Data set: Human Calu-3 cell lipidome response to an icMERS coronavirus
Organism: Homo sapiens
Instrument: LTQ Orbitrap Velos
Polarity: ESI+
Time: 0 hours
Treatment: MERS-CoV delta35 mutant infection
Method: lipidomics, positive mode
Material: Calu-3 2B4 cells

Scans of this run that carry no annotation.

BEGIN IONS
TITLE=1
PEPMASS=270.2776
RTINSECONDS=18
265.0990 150
253.2117 999
252.2506 861
247.0464 134
234.2381 278
228.9711 265
225.2380 199
207.0988 129
206.2300 161
115.9555 208
END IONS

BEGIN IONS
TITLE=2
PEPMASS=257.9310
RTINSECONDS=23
241.1205 999
240.3021 668
230.2225 339
216.9575 180
197.1956 206
195.0392 263
175.9599 169
164.1241 236
147.0376 313
141.1581 195
END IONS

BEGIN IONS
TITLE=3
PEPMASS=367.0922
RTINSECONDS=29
350.1979 66
349.2935 171
348.3735 60
340.0317 553
325.1391 76
323.0438 141
308.9117 999
306.9876 77
283.0605 61
226.0029 77
END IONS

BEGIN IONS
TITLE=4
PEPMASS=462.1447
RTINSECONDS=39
445.1462 999
443.9465 178
435.2824 56
420.1265 54
418.0878 49
402.9750 52
402.0185 88
398.7087 46
377.0140 45
322.1129 48
END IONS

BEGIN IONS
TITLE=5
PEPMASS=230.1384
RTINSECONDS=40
213.1088 526
212.1963 328
203.2198 79
194.0911 62
188.2044 265
174.9661 182
174.1317 111
170.1396 999
154.9572 112
137.1523 48
END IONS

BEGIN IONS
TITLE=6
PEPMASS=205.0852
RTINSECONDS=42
190.0548 220
188.0668 133
177.2026 201
164.1790 999
160.8934 74
148.0271 63
146.8887 81
135.0395 85
118.9990 314
93.1291 184
END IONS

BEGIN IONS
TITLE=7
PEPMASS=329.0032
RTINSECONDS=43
312.0141 69
311.0054 80
269.1815 114
255.1497 76
252.9616 999
251.0320 476
209.0492 71
195.0576 62
176.9336 48
174.9842 72
END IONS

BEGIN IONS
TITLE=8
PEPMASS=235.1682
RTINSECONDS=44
218.1446 127
217.0759 999
207.1771 293
199.1010 61
187.1187 123
151.0990 69
137.0071 74
129.0346 592
126.1612 60
88.9385 86
END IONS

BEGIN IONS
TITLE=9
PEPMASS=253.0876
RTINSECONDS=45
236.0710 118
235.1469 999
217.2382 199
211.1068 96
207.0966 151
197.1645 111
194.9705 193
193.2087 84
176.9842 92
121.0642 105
END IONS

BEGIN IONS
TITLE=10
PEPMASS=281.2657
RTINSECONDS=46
265.2347 482
264.2534 999
263.1787 369
247.2796 406
246.2458 441
238.0336 63
225.2618 68
212.1971 64
149.0185 91
137.0808 84
END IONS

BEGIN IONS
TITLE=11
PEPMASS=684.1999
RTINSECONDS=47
666.4879 114
665.4850 121
656.4063 82
640.6510 172
526.8366 122
499.5137 80
444.9901 99
429.0794 999
354.9966 232
340.9275 322
END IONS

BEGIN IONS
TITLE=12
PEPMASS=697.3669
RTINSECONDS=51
680.4670 495
679.6147 999
678.3785 184
675.8849 366
653.1150 185
636.9427 314
636.2333 122
540.0475 127
534.9753 126
411.1985 148
END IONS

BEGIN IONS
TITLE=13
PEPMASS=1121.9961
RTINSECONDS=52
1096.0364 999
1094.2997 824
1082.6206 835
1078.6027 516
1077.4900 461
1040.9519 288
1036.8694 545
1019.4657 333
674.1928 411
671.4663 412
END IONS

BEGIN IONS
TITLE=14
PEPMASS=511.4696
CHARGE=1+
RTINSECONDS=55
503.0561 342
493.9771 281
493.0417 368
466.7849 491
452.0642 264
450.8243 312
427.3227 314
339.7781 262
329.3393 318
311.2833 999
END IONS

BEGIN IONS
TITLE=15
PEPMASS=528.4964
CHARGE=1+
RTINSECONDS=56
512.1202 329
511.0943 999
510.1266 507
484.9044 308
468.8332 558
465.2058 277
447.3231 229
443.7889 363
440.8550 214
384.9330 221
END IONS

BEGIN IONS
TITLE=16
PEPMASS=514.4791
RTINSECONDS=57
498.1129 422
497.2035 900
496.2182 999
479.2536 406
470.1611 358
458.3947 265
456.3619 331
454.8787 369
430.1266 312
428.6617 366
END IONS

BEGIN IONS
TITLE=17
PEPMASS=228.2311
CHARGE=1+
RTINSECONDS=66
211.1537 999
204.9760 116
192.1965 249
187.0991 351
184.0735 173
175.2257 206
170.1561 125
164.9653 208
134.8895 146
128.1056 464
END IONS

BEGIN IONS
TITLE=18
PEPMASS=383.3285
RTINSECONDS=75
365.9076 225
365.1166 999
340.9001 144
338.9926 164
327.2127 197
324.7211 184
322.8692 510
247.1792 188
237.1839 190
157.1104 202
END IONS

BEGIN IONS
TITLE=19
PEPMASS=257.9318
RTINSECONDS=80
241.2741 999
240.0387 184
239.2273 748
223.0686 330
216.9581 726
212.9514 167
205.0495 155
200.1874 164
197.0440 213
170.1330 290
END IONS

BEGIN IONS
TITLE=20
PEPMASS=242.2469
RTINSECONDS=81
225.1311 999
224.1076 603
201.0798 211
200.0641 70
198.9354 79
197.9338 501
184.1878 91
183.0043 119
151.1215 103
95.1051 94
END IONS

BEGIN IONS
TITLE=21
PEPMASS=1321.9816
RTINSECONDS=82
1277.5743 439
1248.0327 402
1163.9554 999
END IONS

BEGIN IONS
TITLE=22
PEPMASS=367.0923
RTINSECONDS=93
350.1923 93
349.1617 211
340.9756 50
340.0625 443
331.2039 40
325.3102 65
309.0813 999
307.3261 44
284.7740 69
283.0339 56
END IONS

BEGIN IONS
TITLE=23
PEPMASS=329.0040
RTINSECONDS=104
311.2236 174
293.0184 47
269.1720 149
253.0126 999
252.2052 57
251.0335 595
209.0470 69
200.7844 47
187.0457 49
174.9735 176
END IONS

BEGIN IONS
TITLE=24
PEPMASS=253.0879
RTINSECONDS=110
236.1044 128
235.1750 999
217.2745 302
211.0706 104
207.2008 157
195.1260 167
192.9952 155
177.0047 210
175.0194 286
81.0673 105
END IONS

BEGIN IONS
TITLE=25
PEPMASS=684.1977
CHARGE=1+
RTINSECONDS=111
666.4600 112
640.1721 148
638.2913 67
622.5613 55
608.7867 55
602.7920 72
462.7153 62
429.1678 999
355.0587 277
341.2697 112
END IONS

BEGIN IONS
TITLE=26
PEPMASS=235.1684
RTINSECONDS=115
218.0340 180
217.1528 999
207.0872 148
193.8904 126
192.9252 207
191.1460 132
189.1702 136
179.1313 261
177.1656 274
175.1125 148
END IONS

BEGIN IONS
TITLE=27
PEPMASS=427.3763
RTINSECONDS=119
410.1831 96
409.2297 87
344.8827 95
329.0419 89
315.2600 205
287.2232 235
269.1533 999
185.1400 197
128.9905 256
111.0570 94
END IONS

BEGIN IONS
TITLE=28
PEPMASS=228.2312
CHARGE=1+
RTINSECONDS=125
216.0802 152
211.9746 91
211.1278 999
210.1616 546
193.2005 160
192.2085 178
175.2204 132
168.0963 69
165.0424 107
151.1439 174
END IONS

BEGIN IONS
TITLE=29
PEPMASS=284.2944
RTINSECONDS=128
267.1934 999
266.2223 162
249.2266 314
248.1954 103
242.9637 46
242.1892 28
225.1092 40
199.1583 28
185.0078 37
95.1208 44
END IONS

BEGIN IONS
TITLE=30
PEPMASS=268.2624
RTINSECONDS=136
251.1689 999
250.2532 124
233.2123 541
225.2786 51
212.2585 69
209.1451 96
177.0908 51
147.0227 57
128.1168 51
97.0834 84
END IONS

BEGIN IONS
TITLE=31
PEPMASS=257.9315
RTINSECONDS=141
241.1337 999
240.2013 710
239.2924 186
218.1432 213
216.8803 288
200.0003 107
198.0652 299
184.0760 271
169.0255 116
142.1333 116
END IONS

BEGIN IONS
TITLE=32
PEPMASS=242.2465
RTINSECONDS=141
225.2353 999
224.2164 406
215.9698 94
207.1663 156
201.0214 119
199.9437 156
197.9917 383
182.0154 96
172.1394 66
81.0497 74
END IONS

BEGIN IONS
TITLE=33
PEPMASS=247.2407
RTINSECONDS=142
229.0371 470
191.0728 525
177.1864 459
165.0912 305
163.2098 605
149.1715 999
137.0794 243
135.0416 637
121.0427 406
95.0437 345
END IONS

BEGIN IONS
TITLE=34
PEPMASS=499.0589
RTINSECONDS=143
489.9599 190
481.8096 81
481.0177 999
472.9047 97
457.0017 84
454.8730 307
438.7657 362
413.9384 81
366.0132 242
297.1787 85
END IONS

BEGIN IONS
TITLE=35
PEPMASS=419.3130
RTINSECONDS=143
402.7937 181
401.9685 355
401.0701 582
376.0101 215
374.7931 320
360.1327 156
358.8090 239
334.9181 217
275.1064 999
127.0767 839
END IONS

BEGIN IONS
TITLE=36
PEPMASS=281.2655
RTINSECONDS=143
265.2828 488
264.2091 999
263.1570 341
247.3091 515
246.2226 438
245.3083 67
236.7614 62
210.1393 77
198.0890 74
171.2084 58
END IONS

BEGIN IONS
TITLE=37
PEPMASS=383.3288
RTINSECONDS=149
365.9070 431
365.1210 999
339.9129 219
338.9532 295
322.8176 392
284.9848 199
281.1434 181
257.1362 152
247.1823 475
191.1744 162
END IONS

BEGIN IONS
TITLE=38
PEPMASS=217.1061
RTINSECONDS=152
199.9044 86
199.0528 776
175.9693 424
175.2090 145
173.0119 999
157.1731 121
155.1205 737
132.9128 81
129.0144 67
111.0285 109
END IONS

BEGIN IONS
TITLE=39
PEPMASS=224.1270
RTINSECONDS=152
207.9914 273
207.0256 959
206.0507 389
196.1754 280
189.2106 529
183.0241 425
182.1808 353
166.1066 461
165.0521 999
124.1002 140
END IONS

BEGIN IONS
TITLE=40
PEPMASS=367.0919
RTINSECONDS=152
349.0960 591
340.1380 477
331.3266 110
322.9589 140
309.0342 999
308.1457 104
306.9868 76
303.1454 152
287.2094 105
165.0240 101
END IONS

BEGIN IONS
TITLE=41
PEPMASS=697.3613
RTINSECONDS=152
688.8895 337
680.2462 999
673.4193 536
659.6392 651
654.9120 419
636.5671 468
592.1274 456
577.1723 374
340.0794 534
323.3716 839
END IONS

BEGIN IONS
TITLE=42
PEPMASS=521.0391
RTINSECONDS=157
513.1218 170
510.3302 146
504.3501 962
503.5009 999
502.7435 594
499.8821 135
484.9141 292
476.9810 262
440.8722 316
424.0223 181
END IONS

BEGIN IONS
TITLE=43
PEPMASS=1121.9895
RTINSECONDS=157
1104.8928 999
1096.9349 466
1084.4454 379
1049.6110 984
1024.1154 659
1005.6907 500
1002.6019 464
1001.9622 474
992.8171 651
805.4209 362
END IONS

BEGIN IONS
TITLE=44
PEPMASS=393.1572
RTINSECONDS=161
378.7305 86
337.0223 999
241.9650 92
145.0488 104
END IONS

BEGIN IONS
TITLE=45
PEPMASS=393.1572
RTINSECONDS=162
385.6667 70
384.6760 907
376.3000 138
375.3765 849
361.1630 134
357.4170 82
338.1129 148
337.1295 999
331.2112 88
151.1533 79
END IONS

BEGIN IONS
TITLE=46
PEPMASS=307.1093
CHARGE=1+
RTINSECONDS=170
290.0418 44
289.0832 252
279.1529 31
262.1472 30
261.0761 120
251.0654 99
189.9559 73
189.0023 999
172.0150 25
148.9982 29
END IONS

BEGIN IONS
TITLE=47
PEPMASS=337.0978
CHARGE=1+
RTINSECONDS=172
319.1648 255
277.0227 58
235.2286 80
218.9943 430
218.0973 89
177.0173 105
176.0195 517
161.9602 999
161.0862 281
159.9667 248
END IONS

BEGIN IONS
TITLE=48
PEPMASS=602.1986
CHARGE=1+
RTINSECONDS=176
593.3445 30
590.5372 34
585.3569 487
584.4680 156
567.3132 397
408.2223 36
407.2173 44
268.0291 999
215.1708 37
135.9879 72
END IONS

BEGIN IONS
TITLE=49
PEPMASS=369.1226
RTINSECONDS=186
369.1280 109
337.1016 397
222.0364 101
219.0579 315
218.0670 77
208.0960 129
176.0700 81
162.0378 999
161.0457 241
160.0420 416
END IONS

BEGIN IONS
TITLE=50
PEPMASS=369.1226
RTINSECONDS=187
351.1629 130
337.1035 217
234.0235 55
210.0162 53
209.0099 49
208.0229 176
161.9272 999
160.9554 217
159.9184 340
116.0056 28
END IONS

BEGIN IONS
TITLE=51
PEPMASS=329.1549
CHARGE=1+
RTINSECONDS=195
255.1051 999
247.0050 83
239.0793 49
237.1461 48
197.0366 320
195.0447 282
183.0279 197
181.0385 202
136.9785 288
122.9594 147
END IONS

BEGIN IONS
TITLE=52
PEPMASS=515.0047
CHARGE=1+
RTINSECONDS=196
268.9974 498
186.9946 999
104.9917 318
END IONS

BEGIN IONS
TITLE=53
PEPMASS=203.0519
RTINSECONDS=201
203.0518 999
171.0623 23
143.1176 23
142.1577 6
128.9531 14
114.0905 10
102.0908 8
100.0751 16
END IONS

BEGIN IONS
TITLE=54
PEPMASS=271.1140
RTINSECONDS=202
271.1136 999
213.0207 80
197.0777 536
183.0612 30
160.0326 37
140.1427 36
137.0572 135
128.9529 340
125.0209 37
123.0412 135
END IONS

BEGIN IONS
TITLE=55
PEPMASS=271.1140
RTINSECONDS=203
254.2215 145
253.1658 385
239.1758 121
225.1596 108
211.1453 64
197.0619 999
183.1641 70
140.1332 166
137.0493 319
122.9390 217
END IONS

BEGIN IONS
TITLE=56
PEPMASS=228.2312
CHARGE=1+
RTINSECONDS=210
211.1779 700
210.2401 999
195.9770 136
193.2422 472
192.2151 234
183.1546 148
170.0651 174
168.9761 206
165.0546 157
102.0711 136
END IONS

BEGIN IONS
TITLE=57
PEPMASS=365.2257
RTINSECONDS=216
348.0661 581
347.1731 937
333.1242 999
320.2009 585
312.3249 259
237.2259 218
225.9532 462
194.0672 237
184.9510 413
165.1325 267
END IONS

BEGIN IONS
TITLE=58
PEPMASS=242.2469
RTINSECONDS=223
225.1901 716
224.1440 999
210.2493 141
206.1654 295
196.1443 164
180.0735 150
168.1801 138
140.1661 159
134.0412 208
133.0246 138
END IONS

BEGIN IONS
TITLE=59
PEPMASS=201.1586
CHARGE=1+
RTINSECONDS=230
183.1566 118
173.0994 112
171.0457 101
168.0581 262
156.0743 437
138.0672 654
123.0589 146
102.0070 150
74.0554 999
58.0501 107
END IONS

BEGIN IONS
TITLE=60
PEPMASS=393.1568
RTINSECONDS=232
384.7092 999
376.1372 260
375.1169 365
349.0008 186
333.2999 52
290.1805 60
248.1416 52
228.0190 151
150.9041 52
150.0545 80
END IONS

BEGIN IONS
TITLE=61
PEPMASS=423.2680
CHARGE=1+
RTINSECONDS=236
415.1016 426
406.1787 373
405.3153 999
379.1205 200
365.3004 276
363.1810 292
347.0825 289
338.0503 215
329.1953 267
209.9670 207
END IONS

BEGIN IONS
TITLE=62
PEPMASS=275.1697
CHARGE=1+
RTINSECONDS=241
152.0467 708
151.8306 907
140.1426 999
END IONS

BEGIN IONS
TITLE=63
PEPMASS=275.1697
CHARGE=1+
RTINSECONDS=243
258.1412 213
257.2850 125
239.2123 31
233.2038 40
229.1837 39
217.0973 29
215.0287 36
187.0856 39
169.1360 31
58.9716 999
END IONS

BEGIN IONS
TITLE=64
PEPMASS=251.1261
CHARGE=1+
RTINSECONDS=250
251.1248 999
233.1163 850
209.1169 44
205.1217 571
193.0831 205
167.1062 43
150.0545 48
149.0591 276
125.0594 35
123.0800 84
END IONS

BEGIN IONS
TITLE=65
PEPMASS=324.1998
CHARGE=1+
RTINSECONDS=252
310.7371 574
267.1198 999
225.9984 472
130.1177 423
114.9415 485
104.0033 470
END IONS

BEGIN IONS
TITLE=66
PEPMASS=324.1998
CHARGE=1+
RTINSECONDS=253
307.2914 641
306.2325 999
289.1408 282
267.2288 519
266.2033 321
265.1845 217
264.1033 255
251.2833 250
237.1224 309
193.0808 536
END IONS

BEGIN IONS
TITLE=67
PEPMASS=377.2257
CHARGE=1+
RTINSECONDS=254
368.4301 538
360.1107 343
359.1789 999
348.9848 154
341.1867 224
331.2671 169
319.3370 239
303.1368 153
297.1530 625
271.0834 260
END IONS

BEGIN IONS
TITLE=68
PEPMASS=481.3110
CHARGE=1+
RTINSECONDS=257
473.4560 321
472.7803 999
464.9093 165
464.2645 330
463.3066 288
423.3116 283
405.1838 526
387.2438 217
369.2676 192
123.0418 100
END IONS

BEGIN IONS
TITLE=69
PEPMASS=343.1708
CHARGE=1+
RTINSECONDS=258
325.1768 103
269.0593 310
255.0867 999
211.0351 160
197.0478 195
195.0478 198
182.9958 126
181.1125 128
137.0115 125
122.9716 196
END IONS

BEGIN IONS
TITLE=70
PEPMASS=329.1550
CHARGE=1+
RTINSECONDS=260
269.1852 82
255.1471 999
252.9936 64
197.0985 412
195.0953 214
183.0209 232
181.0712 191
139.0322 57
136.9567 261
122.9723 127
END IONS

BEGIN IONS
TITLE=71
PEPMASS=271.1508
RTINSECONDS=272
271.1504 999
239.1028 28
215.0462 14
197.1143 156
183.0621 33
181.0835 17
170.0444 35
139.0726 74
138.0645 17
123.0414 17
END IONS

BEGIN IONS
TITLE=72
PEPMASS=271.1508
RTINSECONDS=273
254.3031 110
253.1155 474
239.0460 288
215.1132 104
211.1190 146
197.0608 999
183.0598 137
138.9624 718
138.0291 159
122.9303 104
END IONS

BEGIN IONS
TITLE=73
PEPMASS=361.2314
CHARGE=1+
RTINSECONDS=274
343.3520 999
316.2338 376
315.2376 458
287.2148 769
269.1300 454
255.1559 659
229.1544 395
213.2053 525
211.0783 433
139.0920 357
END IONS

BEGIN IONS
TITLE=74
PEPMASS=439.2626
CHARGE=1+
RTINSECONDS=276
422.3949 188
421.2626 999
383.2014 330
381.3065 530
379.2641 383
365.1503 412
355.0808 140
309.3480 181
307.3262 225
251.1164 206
END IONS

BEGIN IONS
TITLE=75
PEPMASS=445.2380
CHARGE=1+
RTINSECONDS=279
429.0845 419
385.2259 280
371.2039 999
313.1265 374
311.1472 341
253.0649 556
239.0784 101
195.0165 603
180.9909 189
137.0202 131
END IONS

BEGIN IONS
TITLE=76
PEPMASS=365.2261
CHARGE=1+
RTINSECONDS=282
348.2889 205
347.2638 999
329.0301 168
320.2868 242
319.0973 226
307.2281 431
305.1716 271
277.1330 156
215.1678 112
209.2128 110
END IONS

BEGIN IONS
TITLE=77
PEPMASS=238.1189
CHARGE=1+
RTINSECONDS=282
238.1198 249
180.0779 180
156.1379 999
98.0959 229
END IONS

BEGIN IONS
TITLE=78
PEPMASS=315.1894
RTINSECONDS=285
298.1218 275
297.1122 904
279.1321 242
273.1738 219
269.1650 319
257.2643 300
255.1254 999
241.0717 210
183.1125 203
117.0426 251
END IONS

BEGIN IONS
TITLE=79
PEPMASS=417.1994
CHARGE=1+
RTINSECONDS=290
399.0786 488
371.2445 161
343.1380 244
329.2010 999
285.1636 184
271.1661 140
255.1062 213
211.0752 243
197.1628 194
195.1082 221
END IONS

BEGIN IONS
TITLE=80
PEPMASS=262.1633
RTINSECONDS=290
234.1566 971
204.1366 408
202.1268 438
199.9689 476
198.8023 436
177.9344 402
175.1902 402
165.8912 397
150.0621 999
149.0587 687
END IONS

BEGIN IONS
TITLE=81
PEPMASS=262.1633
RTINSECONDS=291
245.1909 484
244.1455 685
234.2067 254
226.9593 999
217.1404 137
185.1218 211
149.0058 140
127.0021 235
113.0374 133
98.9856 180
END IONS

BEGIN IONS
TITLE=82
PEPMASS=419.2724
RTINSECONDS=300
402.2508 276
401.2865 999
363.2025 454
345.1855 625
293.1371 334
292.2299 324
275.0807 769
255.0749 314
211.1342 393
127.1274 360
END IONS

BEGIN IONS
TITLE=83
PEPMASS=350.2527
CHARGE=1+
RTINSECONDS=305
333.2067 305
332.1535 479
293.3073 284
292.2039 999
287.1865 147
277.1649 93
265.0249 102
234.1147 96
221.1579 89
151.0314 100
END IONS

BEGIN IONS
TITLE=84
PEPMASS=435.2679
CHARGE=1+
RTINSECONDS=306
418.3041 212
417.2625 999
389.2965 263
377.3033 184
375.1012 183
361.2573 125
351.1769 244
323.0686 319
321.0388 210
292.2167 156
END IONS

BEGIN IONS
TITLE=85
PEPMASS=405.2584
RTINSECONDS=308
388.3262 255
387.3371 260
360.1988 647
359.2373 118
347.2037 79
342.1974 136
331.2901 58
322.2465 59
304.2397 999
291.1883 68
END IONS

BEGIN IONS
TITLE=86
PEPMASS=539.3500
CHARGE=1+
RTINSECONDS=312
522.2945 394
521.3181 349
481.3920 280
479.3199 164
463.3076 999
445.2797 607
427.3122 133
214.9895 833
181.0828 310
123.0871 176
END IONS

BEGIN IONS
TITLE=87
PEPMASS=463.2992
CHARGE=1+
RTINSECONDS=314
454.5232 204
446.0859 925
445.2865 999
444.2744 209
407.2523 171
405.2452 249
403.2756 243
379.0797 176
172.1629 262
171.0494 535
END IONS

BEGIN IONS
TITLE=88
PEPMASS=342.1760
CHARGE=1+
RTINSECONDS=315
325.2470 595
324.2619 999
286.1792 140
281.2953 191
265.2650 136
251.0108 140
241.1266 149
123.0978 137
111.0558 176
91.0604 327
END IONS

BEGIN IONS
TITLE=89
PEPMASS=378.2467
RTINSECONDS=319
361.2550 508
360.2774 929
343.2382 58
332.1693 98
320.1276 67
294.1339 65
293.0851 62
292.2132 999
257.3205 71
206.1791 70
END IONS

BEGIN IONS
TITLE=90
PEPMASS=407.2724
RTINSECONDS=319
323.1775 748
322.1770 155
316.2075 115
305.1675 999
304.1650 378
275.9006 108
225.7868 113
220.1077 121
214.1113 118
128.9522 249
END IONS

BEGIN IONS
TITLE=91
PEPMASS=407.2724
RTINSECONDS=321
390.3077 145
389.2961 386
362.2251 72
349.2655 92
347.3085 102
323.2699 64
320.3234 52
305.1982 999
304.2448 226
292.3475 94
END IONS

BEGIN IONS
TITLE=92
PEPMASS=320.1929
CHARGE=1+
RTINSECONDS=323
303.2267 999
302.1505 935
301.3587 250
285.1847 291
246.1299 182
245.0575 185
237.0803 420
227.1481 196
195.0186 151
97.0978 152
END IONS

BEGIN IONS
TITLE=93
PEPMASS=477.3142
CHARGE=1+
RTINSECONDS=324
469.2233 370
460.3346 957
459.3444 999
445.3743 237
419.2046 379
417.2265 294
401.3042 661
378.3987 374
271.2348 330
269.1842 265
END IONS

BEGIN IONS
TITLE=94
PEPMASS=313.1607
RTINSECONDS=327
313.1589 999
271.1658 226
239.1247 677
197.1139 136
197.0777 933
181.0827 205
179.1039 149
165.0883 164
137.0567 310
123.0412 488
END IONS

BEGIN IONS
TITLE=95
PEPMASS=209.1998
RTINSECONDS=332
191.0573 999
173.0794 51
167.0876 62
163.1000 99
153.0696 83
151.1037 107
149.0091 516
135.0216 69
122.9759 456
113.1346 77
END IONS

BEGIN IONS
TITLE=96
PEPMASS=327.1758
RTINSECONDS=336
309.1642 628
267.2061 516
253.0757 752
250.9431 999
239.1277 199
235.0953 350
195.0387 599
177.0122 407
136.9763 198
122.9907 263
END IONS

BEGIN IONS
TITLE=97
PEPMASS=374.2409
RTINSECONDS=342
357.2301 719
356.1462 648
339.2627 242
338.3753 155
311.2726 332
300.2111 122
292.2528 332
291.1553 999
290.1825 133
207.2098 138
END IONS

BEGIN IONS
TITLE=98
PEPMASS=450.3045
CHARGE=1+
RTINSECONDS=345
441.7218 87
433.1688 173
432.2290 330
415.2238 73
393.2636 88
392.2688 999
391.4412 152
374.2102 66
292.1658 95
123.1021 67
END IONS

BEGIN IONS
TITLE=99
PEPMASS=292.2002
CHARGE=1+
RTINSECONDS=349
275.1249 59
274.1812 497
232.2148 23
218.0941 155
209.1043 999
208.1177 21
126.0413 30
125.0119 41
END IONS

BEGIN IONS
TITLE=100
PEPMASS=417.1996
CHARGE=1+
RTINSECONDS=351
408.7034 345
400.2746 258
399.3742 999
398.4917 195
381.3126 390
372.1952 364
359.3086 210
357.4053 444
329.2943 214
314.9775 190
END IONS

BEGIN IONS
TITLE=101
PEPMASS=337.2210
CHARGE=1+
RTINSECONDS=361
320.2287 999
319.3056 770
301.3695 77
292.2933 190
291.2697 72
279.1982 287
277.1555 396
263.1905 184
223.1551 80
165.1770 74
END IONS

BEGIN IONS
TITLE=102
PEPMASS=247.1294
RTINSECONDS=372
229.1012 659
219.1475 999
205.1091 169
201.1458 189
191.0934 106
189.0283 179
177.1811 92
173.0707 91
149.0450 270
135.0004 171
END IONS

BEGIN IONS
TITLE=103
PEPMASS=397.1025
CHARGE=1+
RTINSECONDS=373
309.1674 600
265.1752 562
253.1397 526
223.1287 405
209.0758 366
193.0833 813
161.9300 328
140.1068 999
128.9529 810
123.0413 415
END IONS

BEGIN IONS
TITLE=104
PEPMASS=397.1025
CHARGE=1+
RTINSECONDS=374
380.2747 254
379.3137 999
365.1850 210
351.3248 258
339.0152 472
337.3318 365
323.1967 245
309.1929 446
281.0741 280
209.1530 195
END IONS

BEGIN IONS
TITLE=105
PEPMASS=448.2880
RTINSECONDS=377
432.2760 330
431.3360 999
430.2940 729
413.3044 265
403.3722 242
390.3561 275
337.1734 204
308.2402 247
290.1099 212
141.1610 164
END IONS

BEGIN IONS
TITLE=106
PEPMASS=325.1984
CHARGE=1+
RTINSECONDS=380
309.2730 362
308.1963 999
298.2658 385
294.2914 186
281.2341 352
253.2863 131
252.1614 126
243.0915 488
242.2544 136
219.1833 672
END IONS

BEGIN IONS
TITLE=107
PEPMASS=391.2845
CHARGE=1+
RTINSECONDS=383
374.2776 139
373.3310 999
331.3668 59
307.2955 167
289.2924 337
279.1386 494
261.1342 66
166.9941 97
148.9813 497
113.1188 96
END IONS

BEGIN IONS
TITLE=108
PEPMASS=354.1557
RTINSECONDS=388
337.2910 417
336.1926 526
318.2084 149
295.2667 53
294.1223 125
280.2031 132
271.1307 109
270.1091 67
175.0632 543
102.9685 999
END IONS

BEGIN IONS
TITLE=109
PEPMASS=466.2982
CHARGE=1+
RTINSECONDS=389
449.2394 999
448.4349 488
420.3907 50
419.4166 86
408.2954 132
407.2704 40
406.1873 73
393.3942 42
341.3054 47
223.2226 53
END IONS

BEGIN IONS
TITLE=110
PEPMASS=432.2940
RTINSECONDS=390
276.1037 96
275.1011 999
274.0971 602
273.0897 93
258.0981 49
182.0676 131
181.0643 116
133.0851 51
105.0691 41
98.9836 113
END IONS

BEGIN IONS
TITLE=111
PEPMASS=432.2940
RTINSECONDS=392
415.2979 999
414.3895 720
397.3612 103
388.2339 114
387.3000 281
372.2252 104
322.9975 294
320.9746 337
319.0547 78
275.1384 108
END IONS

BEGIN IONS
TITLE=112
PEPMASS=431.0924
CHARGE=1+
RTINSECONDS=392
431.0933 999
384.2224 74
383.2169 132
274.0980 991
273.0899 180
257.0954 71
181.0643 191
98.9837 73
END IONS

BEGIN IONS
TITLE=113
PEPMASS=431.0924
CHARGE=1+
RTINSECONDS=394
413.3794 360
412.3806 241
384.3037 935
383.3013 999
371.2210 393
343.1595 381
320.9556 625
318.8982 287
311.3388 297
274.0961 524
END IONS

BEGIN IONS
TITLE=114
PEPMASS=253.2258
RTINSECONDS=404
235.1010 999
225.1831 157
219.1593 67
217.0809 245
211.0204 129
197.1031 72
195.0445 130
193.0684 116
148.9536 80
123.0142 106
END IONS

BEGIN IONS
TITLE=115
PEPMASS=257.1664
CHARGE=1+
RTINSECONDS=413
240.0943 136
239.0946 999
229.1461 189
215.1248 279
211.1487 151
199.1722 160
197.1534 494
175.0639 292
169.0932 148
139.0190 177
END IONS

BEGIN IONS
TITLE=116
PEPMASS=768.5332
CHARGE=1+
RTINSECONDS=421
670.4691 999
490.2537 229
485.2030 354
478.0970 231
465.9925 210
465.2330 548
363.7729 250
350.0863 233
302.1699 255
226.0357 228
END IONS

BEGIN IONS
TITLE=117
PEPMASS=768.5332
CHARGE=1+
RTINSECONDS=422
751.6108 368
750.5885 368
723.8164 130
683.9589 138
670.5953 999
627.6248 330
485.3037 332
465.3024 441
393.3431 975
376.3632 128
END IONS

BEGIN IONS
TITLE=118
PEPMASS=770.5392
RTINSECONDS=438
753.4952 953
752.6138 510
739.4653 275
734.4636 210
710.2957 270
685.0907 355
612.9025 302
465.3268 312
395.2965 765
394.2684 999
END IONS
